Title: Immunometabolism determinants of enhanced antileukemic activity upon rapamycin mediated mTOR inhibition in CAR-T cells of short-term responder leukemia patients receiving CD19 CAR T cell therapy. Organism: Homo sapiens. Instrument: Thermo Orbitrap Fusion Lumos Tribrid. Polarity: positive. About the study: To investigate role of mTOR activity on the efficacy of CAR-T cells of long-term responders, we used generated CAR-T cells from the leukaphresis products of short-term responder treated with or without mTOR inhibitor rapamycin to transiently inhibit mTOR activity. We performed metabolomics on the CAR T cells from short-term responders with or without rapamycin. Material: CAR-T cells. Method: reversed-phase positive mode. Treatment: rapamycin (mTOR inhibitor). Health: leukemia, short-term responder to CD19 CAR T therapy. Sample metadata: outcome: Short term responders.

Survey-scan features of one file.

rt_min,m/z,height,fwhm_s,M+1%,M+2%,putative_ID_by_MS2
0.06,158.9613,2.3e7,9,4,1,
0.06,186.9563,1.1e7,8,3,1,
0.06,159.9691,8.2e6,5,3,14,
0.06,355.0698,6.1e6,9,29,-,
0.06,128.9508,5.8e6,4,2,-,
0.07,113.9637,2.7e7,6,3,-,
0.07,182.9852,1.4e7,7,5,-,
0.19,139.9822,4.6e6,40,-,-,
0.28,158.9613,1.1e7,7,-,-,
0.35,141.9586,8.2e6,35,-,-,
0.36,158.9613,1.1e7,5,-,-,
0.45,158.9613,1.1e7,3,-,-,
0.48,158.9613,1.0e7,9,-,-,
0.63,158.9613,1.0e7,6,-,-,
0.69,268.2456,2.8e6,57,-,-,
0.76,139.9822,4.3e6,12,-,-,
0.89,158.9613,7.5e6,5,-,-,
0.91,128.0193,2.5e7,4,-,-,
0.91,372.1016,8.7e6,21,-,-,
0.91,373.0983,5.0e6,21,23,7,
0.93,151.0353,1.0e7,7,4,16,
0.94,110.0087,2.1e7,7,3,14,
0.94,105.0033,4.6e6,5,2,18,
0.94,130.0168,4.4e6,7,3,-,
0.94,132.9982,3.2e6,5,12,16,
0.94,111.0095,2.5e6,7,6,4,
0.94,371.1011,2.8e7,21,-,-,
0.94,129.0200,3.6e6,7,8,4,
0.96,308.2182,4.9e6,4,13,-,C13H30N3O5+
0.98,204.9570,3.9e6,5,11,14,
0.99,272.9444,8.0e6,6,15,15,
0.99,408.9194,5.4e6,5,20,14,
0.99,340.9318,4.9e6,5,16,15,
0.99,612.8816,4.4e6,6,26,18,
0.99,748.8562,4.0e6,6,34,21,
0.99,476.9067,3.6e6,6,24,16,
1.00,251.1602,5.2e6,10,-,-,C10H23N2O5+
1.00,680.8689,4.3e6,5,23,22,
1.00,544.8942,3.8e6,5,22,17,
1.00,884.8308,3.6e6,6,27,20,
1.00,657.8727,2.6e6,6,33,-,
1.00,952.8178,2.5e6,6,27,-,
1.01,816.8436,3.8e6,6,31,20,
1.01,725.8600,2.5e6,5,46,-,
1.01,623.8789,2.3e6,5,40,-,
1.01,759.8538,2.2e6,6,48,-,
1.02,997.8090,2.8e6,6,26,-,
1.02,691.8663,2.5e6,5,51,-,
1.02,1065.7962,2.4e6,6,23,-,
1.03,929.8220,2.8e6,6,-,-,
1.03,861.8346,2.3e6,6,-,-,
1.05,1314.7478,4.1e6,5,37,-,
1.06,635.3779,5.8e6,6,-,-,
1.06,601.3844,4.5e6,6,52,-,
1.06,1280.7533,4.1e6,5,-,-,
1.06,1048.1242,3.8e6,4,-,-,
1.06,1116.1116,3.7e6,4,-,-,
1.06,1002.7991,3.7e6,4,-,-,
1.06,1348.7398,3.6e6,4,-,-,
1.06,711.3523,3.5e6,5,73,-,
1.06,1077.2951,3.4e6,5,-,-,
1.06,1020.1375,3.1e6,4,-,-,
1.06,952.1504,3.1e6,5,-,-,
1.06,567.3905,3.0e6,5,-,-,
1.06,1145.2817,2.9e6,5,-,-,
1.06,1051.2882,2.8e6,4,-,-,
1.06,1138.7733,2.7e6,5,-,-,
1.06,980.1370,2.7e6,4,-,-,
1.06,997.4750,2.5e6,5,-,-,
1.06,1184.0974,2.4e6,4,-,-,
1.06,1017.2940,2.4e6,4,-,-,
1.06,1161.4359,2.3e6,4,114,-,
1.07,702.8636,1.1e8,6,10,3,
1.07,838.8379,8.1e7,5,15,4,
1.07,906.8252,5.2e7,5,17,4,
1.07,974.8125,3.6e7,5,14,-,
1.07,668.8701,2.9e7,5,10,-,
1.07,736.8574,2.6e7,5,13,-,
1.07,804.8447,2.4e7,5,13,-,
1.07,600.8827,2.4e7,5,10,-,
1.07,872.8318,2.1e7,5,12,-,
1.07,1042.7999,2.0e7,5,21,-,
1.07,940.8189,1.7e7,5,16,-,
1.07,1110.7868,1.5e7,5,19,-,
1.07,710.8506,1.5e7,5,17,-,
1.07,744.8448,1.5e7,5,18,-,
1.07,1008.8058,1.5e7,5,23,-,
1.07,778.8379,1.4e7,5,17,-,
1.07,812.8317,1.3e7,5,20,-,
1.07,880.8188,1.2e7,5,23,-,
1.07,846.8250,1.2e7,5,23,-,
1.07,1076.7925,1.2e7,5,16,-,
1.07,608.8700,1.0e7,5,17,-,
1.07,1178.7733,9.4e6,5,23,-,
1.07,914.8123,9.1e6,5,23,-,
1.07,1144.7794,9.0e6,5,22,-,
1.07,948.8063,8.8e6,5,-,-,
1.07,982.7994,8.3e6,5,21,-,
1.07,1016.7931,7.9e6,5,-,-,
1.07,574.8759,7.3e6,5,19,-,
1.07,703.3652,7.1e6,5,-,-,
1.07,1246.7614,6.9e6,5,27,-,
1.07,737.3592,6.7e6,5,51,-,
1.07,873.3335,6.7e6,5,-,-,
1.07,669.3718,6.7e6,5,42,-,
1.07,1084.7800,6.5e6,5,-,-,
1.07,941.3208,6.3e6,4,-,-,
1.07,1050.7868,5.9e6,4,24,-,
1.07,771.3526,5.8e6,5,-,-,
1.07,805.3466,5.7e6,5,55,-,
1.07,907.3273,5.7e6,5,152,-,
1.07,839.3397,5.4e6,5,-,-,
1.07,975.3146,5.4e6,5,95,-,
1.07,1009.3081,5.3e6,5,64,-,
1.07,1152.7668,5.2e6,5,26,-,
1.07,1043.3012,5.1e6,4,81,-,
1.07,1118.7735,5.0e6,4,-,-,
1.07,1212.7659,5.0e6,5,32,-,
1.07,532.8950,4.6e6,5,-,-,
1.07,684.8438,4.5e6,4,26,-,
1.07,745.3461,4.4e6,5,62,-,
1.07,1111.2884,4.0e6,5,73,-,
1.07,1186.7601,3.7e6,4,-,-,
1.07,1093.4492,3.7e6,4,-,-,
1.07,1070.7864,3.4e6,3,41,-,
1.07,1025.4622,3.4e6,4,-,-,
1.07,820.8188,3.4e6,4,-,-,
1.07,1254.7481,3.1e6,4,-,-,
1.07,847.3270,3.0e6,5,92,-,
1.07,1179.2749,3.0e6,5,73,-,
1.07,915.3140,3.0e6,4,70,-,
1.07,929.4879,3.0e6,5,-,-,
1.07,1288.7420,2.9e6,5,-,-,
1.07,983.3014,2.8e6,4,63,-,
1.07,949.3078,2.7e6,5,-,-,
1.07,1088.1242,2.6e6,4,-,-,
1.07,1126.7616,2.6e6,4,-,-,
1.07,1322.7353,2.6e6,4,-,-,
1.07,1065.4621,2.6e6,4,-,-,
1.07,1382.7354,2.5e6,5,31,-,
1.07,1194.7490,2.5e6,3,-,-,
1.07,1024.7794,2.5e6,2,76,-,
1.07,956.7932,2.5e6,3,57,-,
1.07,1133.4490,2.4e6,4,-,-,
1.07,980.4715,2.3e6,2,-,-,
1.07,957.4745,2.3e6,3,-,-,
1.07,1213.2687,2.3e6,5,-,-,
1.07,1229.4230,2.3e6,2,-,-,
1.08,226.9517,3.3e8,8,3,1,
1.08,430.9138,1.4e8,6,7,2,
1.08,634.8762,1.0e8,6,10,3,
1.08,770.8508,1.0e8,5,12,4,
1.08,362.9264,9.8e7,7,7,2,
1.08,566.8886,9.6e7,6,9,3,
1.08,498.9013,8.5e7,6,8,3,
1.08,446.8878,2.1e7,6,9,8,
1.08,676.8569,1.7e7,5,17,-,
1.08,378.9003,1.6e7,7,6,-,
1.08,718.8375,1.5e7,5,18,8,
1.08,642.8632,1.4e7,5,19,-,
1.08,786.8248,1.3e7,5,19,-,
1.08,514.8751,1.3e7,5,7,9,
1.08,650.8502,1.3e7,5,13,12,
1.08,582.8628,1.3e7,5,10,-,
1.08,854.8120,1.3e7,5,18,10,
1.08,922.7992,7.9e6,5,16,-,
1.08,393.0833,7.5e6,10,34,17,
1.08,990.7864,6.6e6,5,27,-,
1.08,1058.7739,4.5e6,4,26,-,
1.08,752.8312,3.7e6,5,-,-,
1.08,813.3334,3.7e6,5,68,-,
1.08,1220.7550,3.6e6,4,-,-,
1.08,643.3650,3.5e6,4,80,-,
1.08,881.3201,3.4e6,4,82,-,
1.08,888.8058,3.3e6,5,-,-,
1.08,779.3399,3.2e6,5,72,-,
1.08,677.3585,3.2e6,5,90,-,
1.08,616.8563,3.1e6,4,-,-,
1.08,609.3711,2.7e6,4,67,-,
1.08,1053.4489,2.4e6,4,-,-,
1.09,158.9640,5.4e7,8,-,-,
1.09,242.9255,3.8e7,6,3,8,
1.09,294.9392,3.4e7,7,6,-,
1.09,478.8816,1.2e7,2,-,-,
1.09,546.8692,1.2e7,2,-,-,
1.09,512.8753,1.1e7,2,-,-,
1.09,580.8629,1.1e7,2,-,-,
1.09,614.8563,8.9e6,2,-,-,
1.09,648.8501,8.8e6,2,-,-,
1.09,866.7853,5.8e6,2,-,-,
1.09,219.0830,5.7e6,8,-,-,
1.09,444.8880,5.3e6,2,-,-,
1.09,520.8623,5.3e6,2,-,-,
1.09,656.8377,5.2e6,2,-,-,
1.09,197.1009,3.6e6,8,-,-,
1.09,174.9381,3.5e6,7,-,-,
1.09,934.7721,3.5e6,2,-,-,
1.09,935.8050,2.3e6,2,-,-,
1.10,322.8868,1.4e7,3,-,-,
1.10,594.8365,1.3e7,2,-,-,
1.10,662.8238,1.3e7,2,-,-,
1.10,436.8798,1.2e7,3,-,-,
1.10,730.8112,1.1e7,3,-,-,
1.10,504.8673,1.0e7,3,-,-,
1.10,526.8491,9.7e6,2,-,-,
1.10,798.7986,9.6e6,2,-,-,
1.10,310.9131,9.1e6,6,-,-,
1.10,254.8994,7.0e6,4,-,-,
1.10,368.8922,6.8e6,3,-,-,
1.10,572.8549,6.2e6,2,-,-,
1.10,458.8619,5.8e6,3,-,-,
1.10,595.8683,4.7e6,2,-,-,
1.10,663.8560,4.7e6,2,-,-,
1.10,697.8494,4.7e6,2,-,-,
1.10,731.8437,4.5e6,2,-,-,
1.10,629.8622,4.2e6,4,-,-,
1.10,390.8744,4.1e6,3,-,-,
1.10,964.7833,3.9e6,2,-,-,
1.10,830.8075,3.7e6,2,-,-,
1.10,867.8176,3.4e6,3,-,-,
1.10,833.8248,2.4e6,2,-,-,
1.11,624.8473,2.3e7,2,-,-,
1.11,556.8598,2.2e7,2,-,-,
1.11,692.8347,2.2e7,2,17,30,
1.11,488.8724,2.1e7,2,-,-,
1.11,760.8218,1.6e7,3,-,-,
1.11,300.9051,1.3e7,4,-,-,
1.11,828.8093,1.2e7,3,-,-,
1.11,232.9176,1.1e7,4,-,-,
1.11,487.0322,9.6e6,2,-,-,
1.11,623.0071,7.7e6,2,-,-,
1.11,558.8572,7.1e6,2,-,-,
1.11,626.8450,6.8e6,2,-,-,
1.11,896.7964,6.5e6,3,-,-,
1.11,584.8077,5.8e6,2,-,-,
1.11,762.8200,5.6e6,2,-,-,
1.11,504.8463,5.0e6,2,-,-,
1.11,473.8672,4.1e6,2,-,-,
1.11,776.7963,4.0e6,2,-,-,
1.11,507.8607,4.0e6,2,-,-,
1.11,666.8272,2.9e6,2,-,-,
1.11,316.8790,2.8e6,3,-,-,
1.11,598.8396,2.7e6,2,-,-,
1.11,258.8994,2.5e6,5,-,-,
1.11,658.8413,2.4e6,5,-,-,
1.11,714.7972,2.4e6,4,-,-,
1.12,261.0880,1.7e8,3,8,5,C8H18N2O4S [M+Na]+
1.12,283.0699,1.1e8,3,8,4,
1.12,216.9228,6.2e7,2,-,-,
1.12,420.8852,2.8e7,3,-,-,
1.12,351.0573,2.3e7,3,-,-,
1.12,352.8975,2.1e7,3,-,-,
1.12,218.9199,2.0e7,2,-,-,
1.12,277.0619,1.7e7,4,10,7,
1.12,419.0449,1.6e7,2,-,-,
1.12,232.8968,1.3e7,2,-,-,
1.12,410.8563,1.1e7,2,-,-,
1.12,422.8822,9.0e6,2,-,-,
1.12,354.8946,7.0e6,2,-,-,
1.12,412.8534,6.9e6,2,-,-,
1.12,490.8698,6.0e6,2,-,-,
1.12,480.8406,6.0e6,4,-,-,
1.12,312.8582,5.9e6,2,-,-,
1.12,284.9102,5.5e6,3,-,-,
1.12,234.8940,5.4e6,2,-,-,
1.12,544.9909,4.2e6,2,-,-,
1.12,186.9120,2.4e6,3,-,-,
1.13,299.0441,2.2e7,3,7,10,
1.13,409.0160,5.4e6,2,-,-,
1.13,290.8764,4.7e6,2,-,-,
1.13,244.8706,3.9e6,2,-,-,
1.13,543.1503,3.9e6,2,-,-,
1.13,426.8302,3.6e6,3,-,-,
1.13,219.0267,2.8e6,3,-,-,
1.14,164.9300,4.6e7,5,-,-,
1.14,203.0526,2.4e7,7,6,-,
1.14,175.1190,1.6e7,9,8,-,Arginine; C6H14N4O2 [M+H]+
1.14,222.8888,1.3e7,3,-,-,
1.14,206.8939,1.1e7,2,-,-,
1.14,341.0284,8.7e6,3,-,-,
1.14,208.8909,8.3e6,2,-,-,
1.14,180.9040,7.2e6,4,-,-,
1.14,398.9871,6.9e6,2,-,-,
1.14,206.0553,6.0e6,2,-,-,
1.14,456.9457,3.9e6,2,-,-,
1.14,400.9840,3.7e6,2,-,-,
1.14,191.0404,3.2e6,3,-,-,
1.14,169.0583,3.0e6,4,-,-,
1.14,169.9858,2.8e6,4,-,-,
1.14,343.0253,2.6e6,3,-,-,
1.14,238.8627,2.4e6,2,-,-,
1.15,239.1061,8.5e7,4,8,4,4-(2-Hydroxyethyl)-1-piperazineethanesulfonic acid; C8H18N2O4S [M+H]+
1.15,142.9481,2.4e7,8,-,-,
1.15,280.8472,1.0e7,2,-,-,
1.15,403.0287,6.6e6,3,-,-,
1.15,282.8443,5.3e6,2,-,-,
1.15,258.8178,4.9e6,2,-,-,
1.15,460.9872,4.0e6,3,-,-,
1.15,224.8859,3.9e6,2,-,-,
1.15,342.8473,3.8e6,2,-,-,
1.15,284.8889,2.9e6,4,-,-,
1.15,258.8654,2.9e6,2,-,-,
1.15,320.8655,2.9e6,3,-,-,
1.16,184.0734,2.8e7,3,-,-,Phosphocholine; C5H14NO4P [M+H]+
1.16,147.0764,7.2e6,4,-,-,
1.16,522.9872,2.6e6,4,-,-,
1.17,477.2044,8.9e6,2,20,-,
1.17,130.0498,5.8e6,4,6,-,
1.17,499.1864,3.8e6,2,-,-,
1.17,132.0655,2.6e6,3,-,-,
1.18,258.1101,3.8e7,4,9,1,C8H21NO6P+
1.18,104.1070,1.0e7,4,6,-,C5H14NO+
1.18,192.0243,3.2e6,5,-,-,
1.19,162.1124,1.6e7,4,8,-,C7H16NO3+
1.19,148.0604,1.5e7,4,5,-,glutamic acid; C5H9NO4 [M+H]+
1.19,262.9068,9.1e6,11,-,-,
1.19,382.8655,4.7e6,10,-,-,
1.19,170.0423,4.7e6,4,6,-,
1.19,323.0114,2.3e6,5,7,-,
1.20,196.9611,2.2e6,8,-,-,
1.22,118.0862,1.4e7,5,6,-,
1.25,132.0767,1.3e7,4,5,-,Creatine; C4H9N3O2 [M+H]+
1.26,146.1175,3.2e6,4,9,-,Deoxycarnitine; C7H16NO2 [M]+
1.29,116.0706,4.0e7,4,6,-,C5H10NO2+
1.32,242.1153,3.7e6,3,8,-,C8H21NO5P+
1.32,268.2456,2.4e6,196,-,-,
1.49,158.9613,4.2e6,8,-,-,
1.49,278.1234,3.5e6,5,12,-,C11H20NO7+
1.51,141.9586,4.8e6,13,-,-,
1.57,126.1364,3.7e8,4,6,1,
1.57,139.0501,7.2e6,4,7,-,
1.57,148.1184,5.5e6,4,5,-,
1.58,125.1306,7.5e6,4,-,-,
1.59,118.0862,8.1e6,5,6,-,
1.61,127.1397,9.8e6,3,-,-,
1.63,325.0432,4.9e6,5,9,2,
1.63,158.9613,4.5e6,5,-,-,
1.63,347.0253,2.9e6,5,12,-,
1.64,370.0522,8.8e6,4,12,2,
1.65,348.0703,1.3e8,5,11,2,
1.65,141.9586,6.0e6,23,-,-,
1.65,136.0617,3.4e6,5,5,-,
1.68,192.1594,6.4e6,5,9,-,Triisopropanolamine; C9H21NO3 [M+H]+
1.69,664.1160,4.2e6,4,22,5,
1.70,288.1894,8.5e7,4,12,2,
1.70,308.0912,6.5e7,4,11,4,
1.70,270.1787,5.2e7,4,12,1,
1.70,150.0583,1.9e7,4,6,5,Methionine; C5H11NO2S [M+H]+
1.70,123.0553,1.7e7,4,7,-,Nicotinamide; C6H6N2O [M+H]+
1.70,204.1230,9.6e6,4,10,-,C9H18NO4+
1.70,133.0317,5.4e6,4,4,5,C5H9O2S+
1.70,332.5618,5.1e6,4,22,-,
1.70,170.0811,4.9e6,4,10,-,pyridoxine; C8H11NO3 [M+H]+
1.70,330.0730,4.2e6,4,12,5,
1.70,310.1713,3.4e6,4,13,-,
1.70,101.0031,2.7e6,4,-,-,
1.70,224.1734,2.6e6,4,12,-,
1.70,280.1391,2.6e6,4,14,-,
1.70,252.1682,2.5e6,4,15,-,
1.71,364.0652,6.1e6,5,12,-,
1.71,137.0458,5.4e6,4,6,12,
1.71,102.1277,4.7e6,4,6,-,
1.71,233.9823,4.5e6,4,6,-,
1.71,315.0191,2.5e6,4,14,7,
1.75,340.0024,2.4e6,4,11,-,
1.77,121.0396,3.6e6,3,7,-,
1.78,139.0502,3.9e6,5,6,-,C6H7N2O2+
1.78,295.9765,2.8e6,10,-,-,
1.79,219.0414,5.0e7,5,7,2,
1.79,214.0859,1.3e7,6,7,2,
1.79,446.0228,4.4e6,5,46,9,
1.79,415.0935,3.0e6,5,18,6,
1.79,241.0234,2.5e6,8,7,-,
1.81,202.1801,3.4e6,5,10,-,4-Hydroxy-1-(2-hydroxyethyl)-2;2;6;6-tetramethylpiperidine; C11H23NO2 [M+H]+
1.81,215.0162,2.2e6,6,7,-,
1.92,113.9636,2.2e6,5,-,-,
1.93,158.9613,4.5e6,7,-,-,
2.00,130.0499,4.0e7,5,6,1,
2.00,152.0318,3.4e6,5,5,-,
2.01,158.9613,5.2e6,5,-,-,
2.01,141.9586,4.4e6,2,-,-,
2.03,182.0813,2.2e7,5,12,-,Tyrosine; C9H11NO3 [M+H]+
2.03,136.0757,5.1e6,5,11,-,C8H10NO+
2.03,165.0546,5.1e6,5,13,-,
2.09,307.0835,2.8e7,7,24,-,
2.09,613.1590,3.4e6,7,28,11,
2.12,158.9613,6.1e6,10,-,-,
2.12,113.9637,2.8e6,14,-,-,
2.22,222.9839,2.2e6,7,-,-,
2.23,420.0739,3.9e6,5,18,4,
2.23,283.0577,3.6e6,5,10,3,
2.23,299.0302,3.6e6,5,9,9,
2.23,307.0381,3.2e6,5,10,7,
2.23,316.0328,2.6e6,5,9,-,
2.29,113.9637,2.6e6,12,-,-,
2.40,132.1019,3.9e7,5,0,-,
2.40,133.1052,2.7e6,5,3,-,
2.48,141.9586,5.7e6,31,-,-,
2.50,158.9613,6.8e6,20,-,-,
2.55,158.9613,6.9e6,20,3,-,
